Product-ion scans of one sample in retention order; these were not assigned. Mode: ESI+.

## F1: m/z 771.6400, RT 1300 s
630.470:100 183.973:64 629.536:12 711.440:7 753.519:7

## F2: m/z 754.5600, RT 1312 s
393.212:100 392.239:69 394.195:52 736.485:27 362.195:27 363.210:17 361.212:15 613.534:5 735.504:4

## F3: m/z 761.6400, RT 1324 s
184.025:100 185.053:31 743.644:20 186.020:12

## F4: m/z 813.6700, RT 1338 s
184.033:100 795.647:24 185.066:23 794.672:10 186.051:9

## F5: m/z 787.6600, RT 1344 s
184.013:100 185.003:27 769.677:26 185.994:9

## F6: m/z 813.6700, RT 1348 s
184.021:100 185.060:25 795.641:21 794.675:6 186.032:6 753.576:5

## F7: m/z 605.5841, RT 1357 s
570.471:100 588.413:97 299.184:84 346.265:77 569.634:8

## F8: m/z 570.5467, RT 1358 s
272.282:100 225.165:54 299.229:40 254.289:28 328.321:15 271.332:12 134.987:11 496.504:9 123.047:6 137.038:6 149.062:5 207.154:5 151.092:4 121.042:4

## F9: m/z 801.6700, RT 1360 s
184.017:100 185.066:21 783.672:17 782.682:14 186.060:5

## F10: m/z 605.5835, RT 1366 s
588.471:100 299.170:88 570.489:88 346.257:68 587.638:18 569.803:10 345.233:5 264.227:5 265.250:4 586.940:4

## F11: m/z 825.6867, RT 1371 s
183.989:100 807.626:23 766.524:20 765.557:9 795.745:8

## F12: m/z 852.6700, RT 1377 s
184.009:100 184.997:20 793.528:13 792.559:8 185.971:7

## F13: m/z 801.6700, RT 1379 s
184.009:100 184.985:22 783.623:16 782.608:11 186.090:5

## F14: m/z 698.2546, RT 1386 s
221.085:100 225.043:67 149.045:50 281.051:39 239.095:32 299.062:31 295.103:26 207.033:20 147.066:14 369.122:11 355.070:10 167.056:9 209.012:4

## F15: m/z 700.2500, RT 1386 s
221.085:100 149.045:64 225.043:63 239.095:38 281.052:34 223.081:32 222.085:28 299.062:27 295.103:25 226.043:22 227.039:20 207.032:19 147.066:17 283.049:17 297.100:16 301.058:15 282.052:14 241.092:13 300.063:11 296.103:11 151.042:11 369.122:9 167.055:8 371.120:8 240.096:8 150.044:7 357.067:7 209.029:7

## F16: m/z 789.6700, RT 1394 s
184.046:100 185.043:24 770.641:17 771.667:13 186.049:5

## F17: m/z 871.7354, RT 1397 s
813.682:100 688.545:88 812.596:83 752.634:24 689.612:22 853.801:21 811.816:15 835.826:14 852.514:14 809.986:12 826.010:11 621.528:10 753.533:9 543.623:9 772.820:8 737.474:8 740.688:8 310.376:8 840.729:7 528.240:7 250.256:7 736.624:7 268.322:6 686.562:6 577.605:5 384.123:5 632.682:5 850.653:5

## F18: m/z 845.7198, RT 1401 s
816.015:100 827.661:99 816.727:99 836.539:75 184.068:69 761.593:61 268.123:32 530.716:30 786.808:28 787.834:28 607.490:28 786.174:24 806.906:22 631.678:21 630.733:21 587.276:17 837.317:16 753.828:15 639.544:15 789.256:14 638.739:11 518.465:11 460.409:11 542.839:11 683.754:11 656.616:11 814.691:10 526.404:10

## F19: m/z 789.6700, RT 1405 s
183.960:100 184.956:23 771.645:19 185.982:7 770.618:6

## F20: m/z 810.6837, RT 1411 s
627.588:100 626.584:92 184.073:78 751.581:39 750.578:31 146.982:25

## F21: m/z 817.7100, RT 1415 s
184.039:100 185.001:28 799.685:15 186.040:11

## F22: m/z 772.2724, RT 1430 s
221.085:100 225.043:62 149.045:48 281.051:37 239.095:34 299.062:29 295.103:18 207.033:18 147.066:13 355.071:10 184.073:8 167.056:7 369.122:6 209.012:5

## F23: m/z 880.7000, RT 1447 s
183.994:100 185.008:22 821.581:20 820.651:15 697.722:5 186.051:5 862.821:5

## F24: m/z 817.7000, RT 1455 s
184.027:100 185.019:29 799.702:26 186.017:8

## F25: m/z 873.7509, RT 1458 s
855.445:100 635.404:83 815.595:75 814.662:59 690.525:55 813.799:50 837.741:42 856.526:35 615.335:33 827.546:23 842.988:21 634.387:20 632.962:20 845.183:19 599.499:19 345.008:19 687.493:16 540.419:14 705.389:14 711.713:14 392.369:14 468.226:13 524.236:12 853.375:12 786.699:12 657.501:11 838.680:11 526.507:11

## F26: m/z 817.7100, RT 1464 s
183.998:100 799.628:30 184.995:28 186.066:11

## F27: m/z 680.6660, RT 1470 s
662.515:100 622.593:41 604.425:31 663.493:16 383.329:11 624.426:7 407.288:6 575.447:6 644.621:6 620.459:5 422.386:5 608.279:5 551.412:4

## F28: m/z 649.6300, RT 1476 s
631.508:100 442.227:65 443.214:61 593.309:41 441.231:16 386.133:12 592.382:8 348.077:6 444.338:6 387.167:5 613.524:5 594.306:5

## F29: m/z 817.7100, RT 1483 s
183.993:100 799.685:20 184.999:11

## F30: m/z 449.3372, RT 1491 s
431.267:100 449.340:27 391.248:25 351.381:24 440.420:19 419.225:19 389.214:18 413.286:16 432.269:15 392.916:13 420.192:12 433.093:10 430.419:10 386.084:8 407.744:8 322.270:7 291.160:7 439.710:7 319.146:6 290.095:6 365.065:6 361.173:6 390.148:6 410.197:6 261.113:5 352.941:5 403.324:5 414.184:5

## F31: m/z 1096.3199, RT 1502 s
1077.710:100 1078.759:62 786.503:55 1075.794:39 814.602:38 1036.879:38 1037.817:38 1035.672:29 815.652:26 1011.678:24 813.699:20 471.213:18 1010.827:17 1079.804:16 816.531:16 1065.709:16 1059.882:16 1060.854:15 463.383:13 981.849:11 761.541:11 1038.961:11 1033.660:11 464.378:11 787.687:11 430.142:11 1007.781:10 963.597:10

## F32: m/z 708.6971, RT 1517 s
650.559:100 632.595:93 690.638:32 691.566:18 411.325:15 409.309:10 435.293:8 673.734:7 649.632:7 463.445:6 631.771:5 549.351:5 648.666:5 672.638:4 688.872:4 651.336:4

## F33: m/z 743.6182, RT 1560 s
487.317:100 461.256:80 599.432:64 725.393:49 473.210:44 571.410:42 515.340:38 489.298:34 543.372:28 491.196:22 465.319:16 577.456:12 713.436:12 701.525:11 545.364:10 439.299:9 549.396:8 479.258:7 507.247:7 517.441:7 493.372:6 731.542:6 521.393:6 236.949:5 459.262:4

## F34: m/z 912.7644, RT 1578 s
601.496:100 895.723:46 877.679:7 613.424:5 895.108:5 599.538:4 603.490:4

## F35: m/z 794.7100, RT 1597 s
496.380:100 497.358:74 521.370:73 495.385:73 577.441:70 520.387:68 549.398:64 548.389:54 576.445:52 494.344:41 523.411:40 522.384:38 777.650:31 519.350:21 551.401:19 547.443:19 550.410:17 575.499:16 493.381:15 579.452:11 604.487:10 605.540:9 759.675:6 578.403:6 776.805:5

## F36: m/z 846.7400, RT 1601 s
829.670:100 548.431:40 549.432:39 601.460:28 600.493:22 575.442:20 547.433:18 574.441:18 828.843:9 811.779:8 546.457:7 599.525:6 573.475:5

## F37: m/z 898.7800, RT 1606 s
881.692:100 600.481:40 601.454:38 880.740:20 599.500:15 863.754:5 598.491:5 602.483:4

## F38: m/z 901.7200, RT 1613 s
621.506:100 623.502:50 619.521:44 622.510:12 599.525:10 601.544:7 620.531:6 624.577:6 883.712:6 597.502:5

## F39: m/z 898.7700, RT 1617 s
881.730:100 601.513:28 881.032:22 599.486:22 603.500:22 602.516:20 600.511:19 598.494:15 863.698:10 597.469:5 576.487:4

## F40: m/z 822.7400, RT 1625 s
551.484:100 550.491:85 549.493:84 522.456:83 523.462:82 548.506:51 577.518:49 805.656:44 576.511:34 521.456:31 605.537:19 579.507:17 547.484:14 604.577:11 578.500:11 575.508:9

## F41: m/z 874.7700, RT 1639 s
857.670:100 577.453:35 601.449:31 576.464:30 600.477:26 575.487:20 578.468:11 839.681:11 574.467:9 856.818:9 579.471:9 599.484:8 603.450:7 602.457:5

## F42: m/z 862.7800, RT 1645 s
565.511:100 564.507:94 563.497:83 562.492:60 576.508:54 603.526:54 577.511:53 95.085:52 602.523:48 589.511:47 588.509:37 109.101:32 123.117:21 561.488:21 575.502:20 121.101:20 135.117:19 97.101:16 590.523:15 591.525:14 96.089:14 263.236:13 264.240:13 149.133:12 137.133:11 110.105:11 601.526:10 587.506:9

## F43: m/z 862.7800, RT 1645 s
845.714:100 564.505:73 565.484:70 563.504:67 603.505:59 589.484:52 562.491:49 602.545:46 588.469:39 577.488:36 576.484:30 575.493:18 561.497:15 827.736:14 587.469:14 591.482:13 590.500:13 601.540:12 574.446:7 844.860:6 578.525:5

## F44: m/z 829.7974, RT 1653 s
570.548:100 523.472:43 225.222:10 272.297:7 95.085:6 109.101:5

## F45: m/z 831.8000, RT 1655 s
572.522:100 571.545:84 524.454:35 525.436:35 570.516:27 575.436:14 523.459:12 549.469:8 814.756:8 577.490:5 603.516:4

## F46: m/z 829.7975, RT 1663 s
570.548:100 523.472:48 225.221:10 95.085:7 272.297:6 109.101:5

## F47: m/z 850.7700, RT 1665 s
577.508:100 576.524:80 553.502:61 552.520:58 551.515:45 550.507:26 575.501:23 579.540:21 578.526:17 833.788:13 549.517:11 605.605:5 604.540:5 815.731:4

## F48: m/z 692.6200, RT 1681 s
370.342:100 371.399:42 675.660:37 369.299:35 674.892:7

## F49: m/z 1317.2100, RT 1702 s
1298.970:100 1300.210:56 1226.892:42 1298.072:28 1271.074:26 1282.388:25 1279.982:25 1267.848:20 1281.299:19 1060.917:14 1268.536:11 1186.245:6 870.814:6

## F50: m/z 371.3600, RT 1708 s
244.198:100 260.220:73 258.228:64 245.197:56 288.241:54 243.195:46 234.215:45 289.246:44 190.138:43 216.142:42 259.227:42 135.010:41 274.240:40 230.176:39 161.094:39 261.224:38 148.032:37 136.043:37 162.088:37 204.149:35 147.053:35 149.037:32 176.077:31 189.116:30 220.152:30 163.089:29 217.269:28 203.152:27

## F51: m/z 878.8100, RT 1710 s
605.524:100 577.559:85 579.479:84 578.528:18 604.757:13 861.670:11 551.511:10

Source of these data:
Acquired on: LTQ Velos ETD
Method: LC-MS/MS lipidomics, positive mode
Run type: pooled QC
Project: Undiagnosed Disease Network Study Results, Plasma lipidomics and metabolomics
